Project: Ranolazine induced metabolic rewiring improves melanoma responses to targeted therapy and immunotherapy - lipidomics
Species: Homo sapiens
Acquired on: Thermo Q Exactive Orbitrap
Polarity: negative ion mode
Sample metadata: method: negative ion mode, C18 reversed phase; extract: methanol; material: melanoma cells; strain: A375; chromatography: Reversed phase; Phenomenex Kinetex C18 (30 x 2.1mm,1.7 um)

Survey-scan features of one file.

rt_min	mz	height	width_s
3.33	417.2139	1.2e5	105
3.33	547.4225	7.6e4	18
3.33	605.5884	6.8e4	8
3.35	800.5575	1.5e5	8
3.35	884.6378	1.5e5	9
3.35	902.6091	1.2e5	14
3.35	415.2345	1.2e5	116
3.35	225.0249	1.1e5	7
3.35	864.6146	8.4e4	6
3.35	399.2389	6.6e4	14
3.37	649.5051	1.5e5	6
3.37	1478.1098	1.4e5	10
3.37	1494.0903	1.4e5	6
3.37	607.6042	1.0e5	9
3.37	929.6308	9.5e4	5
3.37	413.2183	9.4e4	31
3.37	489.2711	8.6e4	10
3.37	623.4899	8.5e4	5
3.37	375.1664	6.4e4	10
3.39	664.6335	1.6e5	5
3.39	301.1662	1.2e5	118
3.39	259.1555	9.4e4	115
3.39	433.2446	8.8e4	11
3.39	313.1296	8.2e4	36
3.39	343.2128	7.8e4	31
3.39	635.6326	7.2e4	5
3.39	775.7559	7.1e4	6
3.39	287.1503	6.9e4	33
3.39	399.2027	6.8e4	17
3.41	676.5242	1.5e5	10
3.41	1180.7942	1.2e5	6
3.41	970.7212	1.2e5	6
3.41	807.5509	1.0e5	9
3.41	761.7044	8.2e4	5
3.41	477.2705	8.0e4	31
3.43	906.6610	1.2e5	7
3.43	313.2387	8.9e4	69
3.43	283.1917	8.9e4	44
3.43	325.2387	6.8e4	7
3.44	716.5571	1.4e5	7
